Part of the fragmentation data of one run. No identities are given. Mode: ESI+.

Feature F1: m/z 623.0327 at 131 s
ProductMz | INTENSITY
540.0064 | 100
623.0295 | 91
477.9892 | 38
558.0146 | 33
393.9685 | 24
475.9944 | 22
455.9864 | 21
415.9724 | 16
541.0083 | 13
413.9742 | 13
331.9548 | 11
351.9565 | 8
457.9842 | 7
373.9693 | 6
478.9872 | 6
290.9248 | 6
287.9438 | 5
291.9383 | 5
353.9527 | 5
333.9517 | 5
289.9365 | 5
329.9624 | 4
269.9329 | 4
332.9399 | 4
539.8835 | 4
476.9940 | 4
352.9401 | 3
274.9314 | 3

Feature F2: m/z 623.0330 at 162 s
ProductMz | INTENSITY
540.0059 | 100
623.0312 | 92
477.9867 | 39
558.0134 | 35
393.9693 | 27
475.9914 | 27
331.9543 | 17
413.9749 | 16
415.9709 | 16
455.9823 | 14
541.0110 | 11
351.9604 | 9
457.9819 | 9
289.9420 | 8
329.9616 | 7
291.9381 | 6
287.9477 | 5
125.9914 | 5
353.9601 | 5
333.9424 | 5
269.9317 | 5
290.9239 | 5
373.9593 | 5
309.9516 | 4
395.9700 | 4
478.9681 | 4
204.9746 | 4
311.9453 | 4

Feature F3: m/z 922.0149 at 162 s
ProductMz | INTENSITY
922.0119 | 100
301.0703 | 21
302.0769 | 5
352.0630 | 5
330.0443 | 4
330.0897 | 4
250.1179 | 4
408.0295 | 4
193.0393 | 4
476.1443 | 4
381.1719 | 3
700.0198 | 3

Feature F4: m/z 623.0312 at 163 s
ProductMz | INTENSITY
540.0065 | 100
623.0323 | 90
477.9890 | 39
558.0192 | 34
393.9685 | 29
475.9926 | 23
455.9884 | 19
413.9744 | 14
541.0038 | 13
415.9662 | 12
331.9509 | 11
351.9595 | 9
289.9429 | 6
290.9263 | 6
353.9528 | 6
287.9507 | 6
269.9359 | 6
457.9737 | 6
352.9451 | 5
329.9590 | 5
478.9943 | 4
291.9343 | 4
373.9594 | 4
411.9822 | 4
559.0283 | 4
309.9547 | 4
204.9724 | 4
395.9633 | 4

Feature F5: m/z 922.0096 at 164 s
ProductMz | INTENSITY
922.0073 | 100
301.0653 | 28
338.0971 | 7
298.1963 | 6
622.0484 | 6
301.0115 | 6
458.1227 | 5

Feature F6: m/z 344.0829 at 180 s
ProductMz | INTENSITY
344.0861 | 100
214.0033 | 25
252.0840 | 23
243.0919 | 16
232.0147 | 16
203.0589 | 14
234.0786 | 13
181.0968 | 12
199.9905 | 12
326.0706 | 11
291.0749 | 10
167.0978 | 10
165.0015 | 10
253.0848 | 10
185.1043 | 9
225.0793 | 9
219.1303 | 9
204.0482 | 9
163.0495 | 8
247.9893 | 8
213.0261 | 8
227.1680 | 8
256.0123 | 8
210.8883 | 8
155.0427 | 7
144.0847 | 7
328.0959 | 7
140.0000 | 7

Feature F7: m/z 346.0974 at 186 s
ProductMz | INTENSITY
346.0961 | 100
328.0935 | 24
329.1022 | 8
227.0967 | 8
328.0498 | 8
243.9740 | 7
147.9956 | 6
225.9673 | 5
344.0923 | 5
272.9763 | 5
310.0771 | 5
254.1136 | 5
189.0013 | 4
168.0649 | 4
304.0810 | 4
327.0809 | 3
329.0625 | 3
127.0859 | 3
208.9172 | 3
216.0010 | 3
266.0430 | 3
95.0713 | 3
189.9357 | 3

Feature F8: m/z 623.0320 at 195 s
ProductMz | INTENSITY
540.0068 | 100
623.0317 | 91
477.9887 | 35
558.0170 | 34
475.9942 | 26
393.9674 | 25
455.9853 | 20
413.9760 | 16
415.9712 | 16
331.9551 | 13
351.9585 | 9
541.0113 | 9
289.9424 | 9
353.9520 | 7
287.9491 | 7
291.9402 | 5
269.9352 | 5
333.9463 | 5
395.9657 | 5
457.9830 | 5
416.9590 | 5
478.9890 | 4
329.9557 | 4
373.9666 | 4
559.0255 | 4
245.9316 | 4
290.9138 | 4
349.9555 | 3

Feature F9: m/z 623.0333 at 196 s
ProductMz | INTENSITY
540.0049 | 100
623.0337 | 88
477.9879 | 37
558.0123 | 33
455.9877 | 23
393.9706 | 22
475.9930 | 22
413.9773 | 13
541.0095 | 12
331.9506 | 11
415.9729 | 11
289.9428 | 8
351.9610 | 7
457.9833 | 7
269.9379 | 6
373.9605 | 6
291.9384 | 5
353.9567 | 5
416.9616 | 5
395.9662 | 5
329.9598 | 5
478.9769 | 5
292.9238 | 5
287.9430 | 4
391.9778 | 4
349.9665 | 4
333.9444 | 4
311.9481 | 4

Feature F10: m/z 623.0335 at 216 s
ProductMz | INTENSITY
540.0057 | 100
623.0309 | 90
477.9899 | 36
558.0168 | 29
393.9705 | 21
475.9933 | 21
455.9852 | 20
413.9772 | 15
415.9713 | 12
541.0038 | 12
331.9526 | 12
351.9584 | 9
289.9430 | 7
457.9818 | 6
478.9875 | 5
353.9584 | 5
269.9361 | 5
287.9424 | 5
395.9651 | 5
291.9375 | 4
559.0210 | 4
125.9893 | 4
373.9688 | 4
333.9488 | 4
329.9547 | 4
349.9637 | 4
311.9447 | 4
391.9778 | 3

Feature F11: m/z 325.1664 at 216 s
ProductMz | INTENSITY
248.1628 | 100
208.1321 | 43
249.1688 | 19
323.1934 | 13
116.0652 | 8
191.0957 | 7
209.1332 | 7
291.1747 | 6
207.1280 | 6
109.1026 | 5
95.0816 | 4
191.1765 | 4
164.0638 | 4
190.0887 | 4
107.0840 | 4
233.0287 | 3
251.0369 | 3
262.1328 | 3
249.0917 | 3

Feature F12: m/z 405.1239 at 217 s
ProductMz | INTENSITY
191.1781 | 100
109.0992 | 78
135.1154 | 74
95.0847 | 61
149.1301 | 32
121.0993 | 31
227.2000 | 25
209.1890 | 22
192.1798 | 20
107.0837 | 19
136.1211 | 14
123.1121 | 12
289.1525 | 8
150.1371 | 8
151.1463 | 7
95.0554 | 5
97.0949 | 5
127.1127 | 5
289.1258 | 4
99.0797 | 4
191.1334 | 4
108.0832 | 4
137.1307 | 3
111.0807 | 3

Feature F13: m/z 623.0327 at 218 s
ProductMz | INTENSITY
540.0042 | 100
623.0321 | 93
477.9890 | 41
558.0171 | 36
475.9935 | 23
393.9684 | 22
455.9883 | 20
415.9707 | 15
413.9753 | 15
331.9534 | 12
541.0083 | 10
289.9414 | 9
351.9630 | 7
457.9818 | 7
373.9644 | 5
478.9843 | 5
329.9596 | 5
287.9484 | 5
269.9359 | 4
291.9377 | 4
290.9295 | 4
333.9506 | 4
395.9655 | 4
353.9531 | 4
349.9632 | 3
204.9706 | 3
371.9658 | 3
245.9377 | 3

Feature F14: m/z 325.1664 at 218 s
ProductMz | INTENSITY
248.1617 | 100
208.1299 | 48
323.1994 | 20
249.1680 | 15
291.1687 | 11
116.0587 | 10
191.0936 | 9
249.1474 | 9
164.0728 | 7
209.1393 | 7
109.1006 | 6
264.1608 | 5
181.0927 | 5
152.0640 | 5
150.0533 | 5
95.0846 | 4
139.0478 | 4
117.0711 | 4
233.0358 | 4
145.0936 | 4
190.0760 | 3
107.0857 | 3
292.1691 | 3
119.0851 | 3

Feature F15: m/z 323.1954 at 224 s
ProductMz | INTENSITY
248.1631 | 100
208.1305 | 42
249.1645 | 21
323.1965 | 14
291.1530 | 6
191.0959 | 6
209.1387 | 5
116.0688 | 5
207.1265 | 4
164.0560 | 4
151.0486 | 3
150.0300 | 3

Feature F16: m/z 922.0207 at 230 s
ProductMz | INTENSITY
451.2921 | 100
431.2932 | 95
247.2086 | 89
251.0890 | 86
418.2227 | 86
325.1855 | 83
247.1686 | 81
305.1527 | 77
264.1494 | 76
747.1982 | 75
565.1993 | 74
159.1243 | 72
198.1274 | 72
309.1978 | 72
837.2892 | 72
290.1571 | 71
338.2651 | 70

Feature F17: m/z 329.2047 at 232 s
ProductMz | INTENSITY
141.0289 | 100
197.0895 | 45
129.0275 | 28
154.0868 | 18
179.0797 | 17
215.1026 | 17
153.0974 | 16
108.0780 | 12
185.1231 | 12
151.0833 | 10
125.1041 | 10
95.0200 | 9
114.0559 | 8
167.1137 | 8
155.0710 | 7
329.2032 | 7
169.1033 | 7
111.0484 | 7
223.1746 | 7
136.0738 | 7
97.0354 | 6
194.1149 | 6
250.1749 | 5
195.0949 | 5
197.1266 | 5
111.0231 | 5
311.2051 | 5
134.0629 | 4

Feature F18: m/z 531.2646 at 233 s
ProductMz | INTENSITY
415.3129 | 100
253.1943 | 60
397.3062 | 52
281.2197 | 28
416.3232 | 27
255.2113 | 25
213.1608 | 20
227.1770 | 20
379.3049 | 19
398.3128 | 18
254.1951 | 18
159.0984 | 18
201.1574 | 16
433.3261 | 16
413.3040 | 15
159.1164 | 14
147.1149 | 13
211.1485 | 12
295.2295 | 12
111.0834 | 11
251.1823 | 11
171.1138 | 11
173.1251 | 11
187.1418 | 11
135.1164 | 10
361.2807 | 10
141.0872 | 9
282.2263 | 8

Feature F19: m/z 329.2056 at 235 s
ProductMz | INTENSITY
275.1269 | 100
233.1160 | 86
293.1371 | 47
141.0288 | 36
197.0891 | 27
215.1040 | 20
155.0694 | 18
231.1328 | 16
129.0307 | 16
276.1261 | 15
133.0637 | 14
247.1352 | 14
154.0884 | 12
201.0434 | 11
153.0694 | 10
114.0541 | 10
105.0705 | 10
177.0493 | 9
197.1253 | 9
277.1347 | 9
173.0565 | 9
167.1125 | 9
294.1484 | 8
159.0694 | 8
219.1351 | 8
257.1214 | 8
201.1273 | 8
205.1236 | 8

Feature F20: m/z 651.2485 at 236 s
ProductMz | INTENSITY
473.3209 | 100
474.3227 | 27
491.3335 | 17
455.3120 | 10
475.3264 | 5
473.2212 | 5
456.3143 | 4
492.3394 | 3
415.3139 | 3

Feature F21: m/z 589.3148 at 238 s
ProductMz | INTENSITY
415.3191 | 100
251.1766 | 49
413.3036 | 38
433.3269 | 38
431.3127 | 35
395.2894 | 30
416.3280 | 23
397.3105 | 20
253.1961 | 18
449.3216 | 16
434.3369 | 16
414.3097 | 16
432.3185 | 15
377.2811 | 15
269.1874 | 14
287.1967 | 14
586.2419 | 12
359.2725 | 11
281.2147 | 11
587.2484 | 11
507.3349 | 11
239.1744 | 10
270.1967 | 9
252.1748 | 9
227.1838 | 8
213.1629 | 8
199.1504 | 8
173.1343 | 8

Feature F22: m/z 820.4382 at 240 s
ProductMz | INTENSITY
415.3186 | 100
433.3293 | 97
431.3126 | 60
449.3249 | 59
416.3211 | 30
467.3331 | 29
434.3320 | 29
513.2871 | 24
413.3058 | 24
432.3165 | 21
451.3394 | 19
450.3270 | 18
531.2983 | 16
397.3070 | 13
395.2921 | 11
549.3080 | 11
495.2740 | 11
469.3494 | 10
468.3375 | 9
547.2939 | 7
514.2911 | 5
435.3364 | 5
417.3241 | 5
414.3101 | 5
452.3437 | 5
511.2694 | 5
251.1792 | 5
377.2811 | 5

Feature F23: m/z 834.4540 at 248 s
ProductMz | INTENSITY
433.3287 | 100
415.3187 | 91
491.3331 | 82
473.3220 | 57
571.2924 | 33
434.3344 | 33
416.3223 | 31
492.3370 | 25
469.3506 | 21
474.3231 | 15
513.2849 | 15
451.3398 | 15
572.2966 | 11
495.2697 | 11
397.3097 | 10
549.3093 | 7
531.2973 | 7
566.3336 | 6
514.2971 | 6
452.3449 | 6
417.3238 | 6
435.3419 | 5
573.2992 | 5
253.1927 | 5
470.3542 | 5
493.3458 | 4
492.2741 | 4
455.3111 | 4

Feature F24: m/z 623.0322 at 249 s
ProductMz | INTENSITY
540.0054 | 100
623.0320 | 98
477.9901 | 37
558.0182 | 33
475.9938 | 25
393.9694 | 25
455.9869 | 20
415.9722 | 15
413.9766 | 14
331.9542 | 13
541.0074 | 11
351.9601 | 10
289.9411 | 7
457.9808 | 7
287.9489 | 6
559.0220 | 6
353.9542 | 5
478.9839 | 5
329.9598 | 4
269.9348 | 4
373.9654 | 4
290.9230 | 4
349.9627 | 4
352.9492 | 4
125.9905 | 4
333.9509 | 4
168.0008 | 3
311.9453 | 3

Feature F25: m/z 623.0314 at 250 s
ProductMz | INTENSITY
540.0054 | 100
623.0325 | 94
477.9885 | 39
558.0157 | 34
393.9687 | 23
475.9926 | 22
455.9861 | 20
413.9749 | 17
415.9720 | 15
331.9510 | 13
541.0082 | 12
351.9588 | 9
289.9422 | 7
457.9807 | 6
353.9563 | 5
395.9655 | 5
373.9661 | 5
478.9872 | 4
329.9592 | 4
290.9262 | 4
559.0193 | 4
287.9452 | 4
333.9467 | 4
291.9377 | 4
247.9334 | 4
269.9359 | 4
391.9736 | 4
371.9667 | 4

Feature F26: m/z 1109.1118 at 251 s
ProductMz | INTENSITY
433.3304 | 100
1039.6431 | 68
1017.6638 | 67
571.2910 | 62
415.3198 | 59
937.7001 | 50
451.3397 | 45
469.3479 | 44
1018.6670 | 41
1040.6429 | 37
513.2888 | 35
491.3324 | 32
473.3239 | 31
434.3344 | 29
938.7074 | 26
416.3232 | 23
566.3360 | 22
549.3065 | 22
1019.6594 | 21
531.2988 | 19
1041.6512 | 18
495.2796 | 17
572.2956 | 16
959.6855 | 16
470.3497 | 15
939.7103 | 13
1097.6189 | 12
452.3453 | 12

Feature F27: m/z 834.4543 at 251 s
ProductMz | INTENSITY
433.3295 | 100
415.3193 | 86
491.3335 | 77
473.3220 | 53
571.2913 | 37
416.3227 | 28
434.3346 | 26
492.3374 | 22
469.3495 | 19
474.3266 | 18
513.2880 | 17
451.3407 | 17
397.3094 | 11
572.2959 | 11
495.2722 | 11
531.2975 | 10
435.3357 | 7
470.3549 | 7
549.3107 | 7
566.3307 | 6
452.3402 | 6
514.2899 | 5
475.3243 | 5
493.3338 | 5
417.3194 | 4
496.2822 | 4
532.3040 | 4
379.2980 | 4

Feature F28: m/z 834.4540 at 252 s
ProductMz | INTENSITY
415.3191 | 100
433.3299 | 97
491.3319 | 83
473.3209 | 55
571.2897 | 38
434.3342 | 29
416.3206 | 28
492.3350 | 25
469.3512 | 18
513.2859 | 17
451.3384 | 16
474.3250 | 16
495.2755 | 11
572.2942 | 11
397.3077 | 9
531.2949 | 8
265.1809 | 7
566.3375 | 7
549.3005 | 7
417.3241 | 6
455.3131 | 6
514.2872 | 6
486.3771 | 5
493.3461 | 5
470.3579 | 5
283.1875 | 5
379.3008 | 4
452.3454 | 4

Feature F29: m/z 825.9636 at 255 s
ProductMz | INTENSITY
433.3291 | 100
415.3189 | 100
434.3321 | 30
416.3222 | 30
513.2876 | 18
451.3402 | 17
469.3511 | 13
397.3087 | 12
495.2745 | 11
531.2983 | 8
549.3079 | 8
435.3365 | 6
417.3244 | 5
514.2892 | 5
452.3436 | 5
398.3122 | 4
470.3525 | 4
379.2973 | 4
496.2785 | 3
159.1006 | 3
253.1948 | 3

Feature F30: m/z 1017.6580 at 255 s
ProductMz | INTENSITY
415.3144 | 100
433.3303 | 96
416.3221 | 41
451.3413 | 28
434.3298 | 27
397.3062 | 21
469.3517 | 15
417.3307 | 9
253.1947 | 8
159.1043 | 8
495.2821 | 7
470.3522 | 7
513.2786 | 7
452.3214 | 6
937.7108 | 6
470.3214 | 5
398.3120 | 5
549.2985 | 5
397.2057 | 5
417.2934 | 5
379.2979 | 5
435.3333 | 4
379.2750 | 4
451.2916 | 4
531.2979 | 4
121.0981 | 4
938.6699 | 4
131.0693 | 3

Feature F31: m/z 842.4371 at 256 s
ProductMz | INTENSITY
415.3172 | 100
433.3298 | 92
416.3168 | 30
434.3347 | 29
491.3324 | 24
473.3213 | 20
571.2827 | 15
513.2864 | 14
587.2589 | 13
397.3057 | 12
495.2739 | 12
531.2951 | 11
451.3354 | 10
469.3511 | 9
415.2511 | 8
492.3324 | 6
159.0955 | 5
492.2927 | 5
452.3479 | 5
417.3327 | 5
549.3114 | 5
433.2251 | 4
398.2876 | 4
253.1874 | 4
476.3295 | 4
415.2122 | 4
588.2452 | 4
515.2720 | 3

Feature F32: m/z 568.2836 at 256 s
ProductMz | INTENSITY
491.3318 | 100
415.3176 | 49
473.3242 | 28
433.3264 | 16
416.3199 | 15
397.3089 | 9
492.3358 | 8
533.2297 | 8
434.3310 | 6
469.3544 | 5
253.1893 | 5
551.2249 | 4
398.3178 | 4
379.2936 | 4
451.3399 | 4
159.1024 | 3

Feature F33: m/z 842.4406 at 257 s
ProductMz | INTENSITY
415.3190 | 100
433.3292 | 75
416.3255 | 24
434.3333 | 24
491.3176 | 15
473.3177 | 14
397.3025 | 12
513.2897 | 10
495.2722 | 9
492.3423 | 9
451.3291 | 8
571.2892 | 8
587.2562 | 7
531.2919 | 7
469.3426 | 6
452.3411 | 5
417.3209 | 5
474.3329 | 5
433.2512 | 5
491.2736 | 4
159.1013 | 4
476.3253 | 4
435.3451 | 4
588.2562 | 3
416.2478 | 3
379.3116 | 3
507.3105 | 3
474.3076 | 3

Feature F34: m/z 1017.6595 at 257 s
ProductMz | INTENSITY
415.3167 | 100
433.3293 | 68
416.3274 | 21
469.3464 | 21
397.3047 | 21
434.3322 | 18
451.3438 | 12
415.2540 | 7
417.3251 | 6
452.3419 | 6
435.3368 | 5
379.2995 | 5
491.3265 | 5
470.3577 | 5
159.1027 | 5
397.2418 | 5
495.2914 | 4
937.7210 | 4
513.2822 | 4
469.2350 | 4
433.2302 | 4
253.1968 | 3
398.3127 | 3
496.2845 | 3

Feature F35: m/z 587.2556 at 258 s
ProductMz | INTENSITY
587.2542 | 100
569.2554 | 10
569.2133 | 4
570.2537 | 4
551.2434 | 3
533.2248 | 2
415.3171 | 2
491.3391 | 2
449.2526 | 2
529.2153 | 2
473.3218 | 2
431.2398 | 2
558.0036 | 2
491.3098 | 2
539.2399 | 2
395.2155 | 1
433.3289 | 1
571.2382 | 1
559.0378 | 1
377.2712 | 1
557.2714 | 1
552.2273 | 1
507.2856 | 1
469.2495 | 1
97.0656 | 1
414.2139 | 1
509.2934 | 1
135.1219 | 1

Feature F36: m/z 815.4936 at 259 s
ProductMz | INTENSITY
415.3176 | 100
433.3294 | 90
533.3685 | 64
473.3346 | 30
416.3208 | 27
434.3328 | 24
534.3703 | 24
515.3612 | 23
513.2875 | 14
397.3034 | 14
455.3283 | 12
531.3052 | 12
451.3391 | 11
495.2819 | 11
474.3387 | 10
379.2946 | 9
514.2961 | 9
535.3690 | 7
435.3397 | 6
437.3177 | 6
452.3333 | 5
469.3631 | 5
417.3271 | 5
361.2870 | 4
451.2833 | 4
269.1933 | 4
417.2990 | 4
456.3330 | 4

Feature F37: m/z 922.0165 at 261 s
ProductMz | INTENSITY
922.0124 | 100
433.3312 | 45
415.3168 | 38
491.3318 | 20
473.3275 | 15
513.2918 | 14
434.3262 | 14
451.3321 | 13
571.2942 | 12
416.3216 | 10
397.3069 | 9
495.2778 | 7
469.3403 | 7
549.3214 | 6
531.2993 | 5
549.2816 | 5
433.2557 | 5
572.2811 | 5
452.3452 | 5
514.2709 | 4
492.3267 | 4
532.3080 | 3
379.2867 | 3
573.2897 | 3
474.3224 | 3
513.2100 | 2
495.2335 | 2
397.2589 | 2

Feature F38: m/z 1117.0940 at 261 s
ProductMz | INTENSITY
433.3319 | 100
415.3203 | 80
571.2891 | 70
566.3391 | 46
1039.6478 | 44
469.3480 | 44
473.3212 | 43
491.3326 | 43
451.3395 | 43
434.3320 | 32
513.2905 | 30
1040.6439 | 30
1017.6447 | 24
416.3241 | 24
572.2976 | 21
549.3103 | 18
495.2792 | 17
486.3763 | 16
492.3435 | 16
1018.6656 | 15
938.7007 | 15
937.7222 | 13
567.3425 | 13
937.6833 | 13
959.6888 | 13
531.3099 | 13
1041.6333 | 12
435.3404 | 11

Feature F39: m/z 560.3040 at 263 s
ProductMz | INTENSITY
491.3324 | 100
415.3212 | 71
473.3210 | 50
492.3382 | 33
433.3311 | 23
397.3098 | 18
416.3207 | 17
253.1913 | 16
474.3234 | 14
434.3303 | 9
493.3389 | 9
379.3019 | 6
398.3121 | 6
416.2683 | 5
159.1021 | 5
254.1991 | 4
281.2239 | 4
415.2172 | 4
213.1653 | 4
455.3174 | 4
475.3155 | 3
255.2157 | 3
145.0976 | 3

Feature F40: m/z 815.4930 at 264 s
ProductMz | INTENSITY
415.3190 | 100
433.3268 | 94
533.3687 | 74
515.3549 | 33
416.3250 | 28
434.3357 | 27
534.3664 | 18
451.3415 | 16
513.2820 | 15
516.3624 | 12
397.3041 | 11
455.3276 | 9
473.3353 | 9
495.2751 | 9
497.3483 | 9
381.2867 | 8
469.3605 | 7
514.2845 | 7
533.2878 | 7
549.3160 | 7
496.2766 | 6
515.2911 | 5
479.3266 | 5
253.1935 | 5
398.3092 | 5
159.0891 | 4
435.2989 | 4
417.3271 | 4

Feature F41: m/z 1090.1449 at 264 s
ProductMz | INTENSITY
433.3274 | 100
415.3172 | 75
533.3693 | 69
469.3445 | 46
451.3392 | 46
1081.6736 | 45
937.7009 | 37
434.3323 | 35
1017.6633 | 33
513.2928 | 26
534.3691 | 24
938.7121 | 24
1001.7345 | 24
416.3242 | 22
1002.7299 | 21
1018.6643 | 21
531.2999 | 21
1082.6930 | 20
549.3082 | 17
495.2748 | 16
515.3528 | 14
1083.6693 | 13
919.6910 | 11
513.2390 | 11
470.3430 | 10
452.3449 | 10
514.2990 | 10
1000.6660 | 10

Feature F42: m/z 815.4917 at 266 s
ProductMz | INTENSITY
415.3179 | 100
433.3310 | 80
533.3726 | 54
416.3197 | 37
434.3300 | 31
515.3605 | 27
497.3584 | 15
451.3452 | 15
397.3088 | 14
534.3724 | 13
495.2889 | 10
496.2827 | 9
513.2922 | 8
267.1695 | 8
495.2578 | 8
535.3711 | 7
435.3251 | 6
399.2971 | 6
516.3604 | 6
531.3094 | 6
479.3261 | 6
417.3205 | 5
416.2351 | 5
379.3013 | 5
473.3349 | 5
513.2532 | 5
498.3602 | 5
159.0985 | 5

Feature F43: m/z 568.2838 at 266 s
ProductMz | INTENSITY
491.3327 | 100
415.3192 | 31
473.3239 | 30
492.3329 | 11
416.3245 | 10
433.3280 | 10
397.3076 | 8
533.2258 | 4
434.3268 | 4
253.1942 | 3

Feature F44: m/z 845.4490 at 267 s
ProductMz | INTENSITY
415.3164 | 100
491.3326 | 94
433.3333 | 72
473.3203 | 71
571.2879 | 42
416.3246 | 42
492.3398 | 22
474.3285 | 21
587.2585 | 18
434.3280 | 18
513.2931 | 17
397.3128 | 16
451.3402 | 13
572.3067 | 11
475.3354 | 11
379.2987 | 11
469.3516 | 11
588.2759 | 10
495.2754 | 10
531.3088 | 10
473.2621 | 10
512.3481 | 8
417.3168 | 8
494.3600 | 7
486.3831 | 7
159.1026 | 6
549.3074 | 6
398.3119 | 6

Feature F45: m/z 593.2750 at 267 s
ProductMz | INTENSITY
593.2699 | 100
253.1924 | 9
142.9313 | 8
591.2483 | 8
361.2891 | 8
379.3087 | 8
281.2255 | 8
397.3126 | 7
459.2916 | 7
459.2658 | 7
458.3177 | 6
445.2707 | 6
587.2482 | 6
460.2818 | 5
477.2972 | 5
491.3288 | 5
415.2825 | 4
590.2631 | 4
309.1682 | 4
415.3199 | 4
227.1879 | 4
362.3044 | 4
349.2884 | 3
433.3272 | 3
477.2755 | 3
416.3213 | 3
588.2626 | 3
591.3937 | 3

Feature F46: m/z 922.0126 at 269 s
ProductMz | INTENSITY
922.0165 | 100
433.3353 | 25
415.3174 | 23
491.3320 | 14
473.3351 | 11
434.3388 | 9
416.3165 | 6
587.2474 | 6
593.2357 | 5
475.3044 | 4
416.2322 | 4
299.0714 | 4
469.3332 | 4
235.2078 | 4
275.1651 | 4
227.1791 | 4
474.3315 | 4
193.1661 | 3
301.1029 | 3
514.2401 | 3
341.2482 | 3
789.9986 | 3

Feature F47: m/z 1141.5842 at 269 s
ProductMz | INTENSITY
593.2720 | 100
433.3330 | 39
491.3409 | 36
415.3184 | 32
594.2815 | 28
1061.6257 | 24
473.3251 | 24
571.2849 | 24
492.3307 | 18
595.2550 | 16
1062.6210 | 15
434.3223 | 12
591.2360 | 11
587.2627 | 10
515.3428 | 9
469.3585 | 9
591.2761 | 9
397.3074 | 9
451.3402 | 8
589.2326 | 8
575.2676 | 8
576.2526 | 7
474.3382 | 7
594.2093 | 7
1063.6166 | 7
572.2991 | 7
416.3253 | 6
593.1445 | 6

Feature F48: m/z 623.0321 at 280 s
ProductMz | INTENSITY
540.0053 | 100
623.0323 | 88
477.9897 | 41
558.0130 | 33
475.9915 | 29
393.9699 | 20
455.9891 | 20
413.9739 | 16
331.9501 | 16
415.9716 | 13
541.0046 | 12
351.9602 | 9
289.9432 | 9
291.9415 | 8
478.9801 | 6
395.9628 | 6
269.9335 | 6
457.9848 | 6
391.9731 | 5
287.9400 | 5
329.9545 | 5
125.9906 | 5
274.9341 | 4
353.9534 | 4
559.0202 | 4
373.9688 | 4
411.9847 | 4
332.9356 | 4

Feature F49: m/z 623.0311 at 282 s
ProductMz | INTENSITY
623.0320 | 100
540.0054 | 91
477.9897 | 38
558.0193 | 32
393.9701 | 20
475.9948 | 19
455.9856 | 15
415.9711 | 13
413.9745 | 13
541.0107 | 11
331.9558 | 10
351.9626 | 9
457.9876 | 8
289.9441 | 6
478.9903 | 5
290.9279 | 5
559.0200 | 5
395.9697 | 5
353.9588 | 5
373.9643 | 4
291.9388 | 4
287.9434 | 4
269.9377 | 4

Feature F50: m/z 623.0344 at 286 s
ProductMz | INTENSITY
540.0061 | 100
623.0319 | 90
477.9883 | 38
558.0156 | 36
393.9705 | 22
475.9935 | 21
455.9873 | 19
331.9535 | 16
413.9770 | 15
415.9696 | 15
541.0098 | 12
351.9595 | 10
289.9434 | 8
287.9440 | 6
457.9809 | 6
353.9530 | 6
269.9363 | 6
290.9272 | 5
333.9515 | 5
395.9579 | 4
291.9402 | 4
373.9647 | 4
478.9882 | 4
329.9559 | 4
352.9473 | 3
311.9407 | 3
411.9799 | 3

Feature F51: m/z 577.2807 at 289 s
ProductMz | INTENSITY
577.2786 | 100
142.9387 | 13
399.3224 | 5
575.2721 | 5
575.2419 | 3
461.3000 | 3
461.2664 | 3
253.1937 | 3
571.2529 | 3
265.1873 | 3
255.2127 | 3
213.1606 | 3
400.3330 | 2
353.1812 | 2
281.2306 | 2
293.1734 | 2
475.3463 | 2
574.2713 | 2
145.0953 | 2
459.2877 | 2
400.3080 | 1
317.1335 | 1
192.1496 | 1
157.1082 | 1
381.3195 | 1
541.2281 | 1
457.3315 | 1
291.1619 | 1

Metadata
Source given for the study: animalia
Instrument: maXis
Preparation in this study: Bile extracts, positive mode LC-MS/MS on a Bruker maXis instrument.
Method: positive mode LC-MS/MS, maXis
Material: bile
Study: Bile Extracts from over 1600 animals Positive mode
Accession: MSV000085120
